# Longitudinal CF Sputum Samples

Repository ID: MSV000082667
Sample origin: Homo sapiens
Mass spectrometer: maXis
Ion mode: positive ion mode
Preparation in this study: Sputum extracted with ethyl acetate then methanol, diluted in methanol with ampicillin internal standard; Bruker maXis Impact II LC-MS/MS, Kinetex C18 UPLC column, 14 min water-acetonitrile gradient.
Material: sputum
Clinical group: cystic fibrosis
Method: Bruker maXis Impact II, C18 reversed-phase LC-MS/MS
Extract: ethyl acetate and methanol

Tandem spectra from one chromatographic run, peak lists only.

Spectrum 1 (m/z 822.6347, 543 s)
strong (>30%): 184.0747
medium (5-30%): 146.9825 619.5931 763.5610 764.5688 765.5753 766.5932 822.6339
weak (<5%): 185.0782 617.5886 618.6026 635.5265 639.5744 761.5446

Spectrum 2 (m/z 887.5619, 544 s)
strong (>30%): 184.0737 283.0202 341.3048 627.5350 629.5508 887.5594
medium (5-30%): 189.1719 333.1765 605.5438 606.5489 628.5328 630.5500 631.5726 885.5427

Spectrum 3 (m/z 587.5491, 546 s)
strong (>30%): 587.5490
medium (5-30%): 86.1073 121.1014 123.0384 133.0845 163.1113 195.0680 201.1162 211.1140 269.0643 281.2118 336.2110 411.7715 453.2659

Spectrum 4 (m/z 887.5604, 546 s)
strong (>30%): 184.0740 185.0779 283.0186 627.5328 628.5364 629.5569
medium (5-30%): 109.0278 243.0891 284.0267 287.2372 341.3013 604.5416 631.5596 885.5363

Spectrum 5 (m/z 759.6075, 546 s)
strong (>30%): 184.0739
medium (5-30%): 185.0753 277.2928 313.2740 314.2922 339.2879 340.2954 365.3029 367.3232 420.3172 577.5145 615.5842 616.5688 619.5945

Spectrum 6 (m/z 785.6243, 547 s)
strong (>30%): 184.0749 339.2898 603.5367 605.5523
medium (5-30%): 111.1177 265.2570 340.2955 350.2726 390.3094 447.3503 601.5233 604.5339 641.5871 643.5989

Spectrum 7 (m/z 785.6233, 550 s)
strong (>30%): 184.0740 339.2876 603.5331 605.5494
medium (5-30%): 265.2527 337.2705 446.3377 604.5379 641.5886 643.5909
weak (<5%): 123.1177 185.0805 340.2863 421.2742

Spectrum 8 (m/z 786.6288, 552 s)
strong (>30%): 184.0741 603.5341 605.5496
medium (5-30%): 339.2895 446.3480 604.5383 606.5502
weak (<5%): 95.0883 265.2554 267.2693 340.2912 341.3073 643.6007 645.6177

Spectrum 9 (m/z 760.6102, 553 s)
strong (>30%): 184.0738 577.5184
medium (5-30%): 185.0805 313.2719 339.2932 340.2923 578.5267 579.5460 617.5891 618.5981 619.5989
weak (<5%): 95.0900 367.3141 616.5812

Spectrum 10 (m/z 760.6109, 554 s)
strong (>30%): 184.0736
medium (5-30%): 185.0803 313.2758 335.3298 337.2748 339.2842 340.2938 420.3167 577.5166 578.5134 616.5734 617.5900 619.5947 760.6219

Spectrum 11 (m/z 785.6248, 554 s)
strong (>30%): 184.0747 339.2883 603.5352 605.5471
medium (5-30%): 121.1026 185.0778 267.2729 337.2749 340.2968 341.3005 352.2769 390.3137 604.5373 643.6013

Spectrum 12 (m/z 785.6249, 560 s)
strong (>30%): 184.0740 603.5347 605.5507
medium (5-30%): 337.2735 339.2890 340.2983 390.3065 604.5438 641.5825 643.6121
weak (<5%): 265.2490 352.2889 446.3383 645.6218

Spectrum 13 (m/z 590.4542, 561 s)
strong (>30%): 104.1090 125.0032 184.0730 587.5497 588.5505 590.4510
medium (5-30%): 86.0949 141.0886 181.0265 240.1001 307.0696 329.2959 528.3995
weak (<5%): 113.0648

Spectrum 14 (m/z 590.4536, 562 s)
strong (>30%): 104.1091 181.0265 184.0744 587.5467 588.5568 590.4515
medium (5-30%): 86.0983 111.0933 125.0020 143.0110 185.0770 240.0997 339.1361 470.3391

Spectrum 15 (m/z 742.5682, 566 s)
strong (>30%): 605.5493
medium (5-30%): 184.0726 308.2929 606.5560
weak (<5%): 121.1043 181.1564 247.2436 265.2545 267.2705 337.2751 339.2925 601.5253 603.5347 605.6296

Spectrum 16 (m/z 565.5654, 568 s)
strong (>30%): 184.0755 282.2793 310.3110
medium (5-30%): 104.1087 125.0017 281.2955 283.2828 298.1791 299.3105 300.3123 309.3246 311.3138 327.3386
weak (<5%): 312.3057

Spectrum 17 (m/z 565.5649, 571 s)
strong (>30%): 104.1087 184.0757 282.2794 310.3125
medium (5-30%): 86.0994 125.0050 281.2990 283.2849 284.2847 299.3047 309.3271 311.3136 327.3371 563.3716

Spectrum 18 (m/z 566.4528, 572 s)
strong (>30%): 104.1082 184.0746 282.2796 310.3100 566.4529
medium (5-30%): 86.1001 125.0028 185.0837 283.2852 299.3035 309.3246 311.3146 327.3390 527.3534

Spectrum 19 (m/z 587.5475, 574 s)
strong (>30%): 587.5461
medium (5-30%): 104.1084 529.3634 530.3652
weak (<5%): 112.1213 119.0894 139.0731 169.0500 181.0249 190.0490 225.1673 240.0954 413.8686 492.3773

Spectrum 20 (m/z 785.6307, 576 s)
strong (>30%): 184.0751 339.2903 603.5372
medium (5-30%): 185.0767 337.2733 340.2904 389.3040 390.3053 446.3401 447.3413 605.5482 641.5875 643.6016 782.5929

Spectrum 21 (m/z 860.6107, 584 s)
strong (>30%): 184.0738 262.2528 518.4931 519.4948
medium (5-30%): 263.2575 500.4860 501.4839 520.4897 536.5030 842.5931 843.5987 844.6042 856.7231
weak (<5%): 280.2645

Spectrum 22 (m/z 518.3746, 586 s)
strong (>30%): 361.1928 417.2533
medium (5-30%): 249.0689 305.1298 306.1336 362.1939 473.3120
weak (<5%): 95.0919 109.1037 118.0886 123.0425 191.1093 193.0890 418.2549

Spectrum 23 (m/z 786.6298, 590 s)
strong (>30%): 184.0740 605.5494
medium (5-30%): 185.0772 265.2508 267.2655 337.2767 339.2867 352.2866 603.5356 604.5361 606.5489
weak (<5%): 340.3008 341.3083 643.5948

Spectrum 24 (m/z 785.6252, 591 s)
strong (>30%): 184.0745 339.2874 603.5341 605.5495
medium (5-30%): 185.0793 207.9981 337.2725 340.2892 390.3105 446.3354 604.5327 642.5972 643.6021 645.6138

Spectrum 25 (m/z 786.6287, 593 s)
strong (>30%): 184.0743 603.5345 605.5469
medium (5-30%): 121.1018 265.2498 337.2729 339.2900 604.5374 606.5449 643.5985
weak (<5%): 340.2974 341.3017 352.2787 446.3340

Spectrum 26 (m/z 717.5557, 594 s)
strong (>30%): 184.0739 339.2874
medium (5-30%): 135.0765 166.1234 185.0816 283.2798 293.2830 295.1599 378.2773 423.2850 576.5385 577.5525 578.5139 717.5477

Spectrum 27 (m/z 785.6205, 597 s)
strong (>30%): 184.0748 339.2893 603.5300 605.5497
medium (5-30%): 313.2722 337.2768 340.2921 390.3098 391.3111 446.3409 604.5410 641.5835 643.6042 644.6047

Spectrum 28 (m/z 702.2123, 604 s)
strong (>30%): 223.0621 297.0773 339.2901 355.0690 356.0707 359.0273 364.2573 371.1031 372.1063 373.0923 429.0901 430.0902 445.1196 563.5391

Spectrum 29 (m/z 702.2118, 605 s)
strong (>30%): 339.2893 355.0679 371.1005 372.0994 429.0901 563.5370
medium (5-30%): 223.0679 311.2632 356.0700 359.0222 364.2609 373.1006 447.1137 561.5320

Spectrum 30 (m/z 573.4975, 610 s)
strong (>30%): 573.4999
medium (5-30%): 109.1130 137.0585 146.9823 223.0936 237.1222 261.1498 302.0756 305.2780 355.3616 380.3037 508.3900 536.3976 571.4459
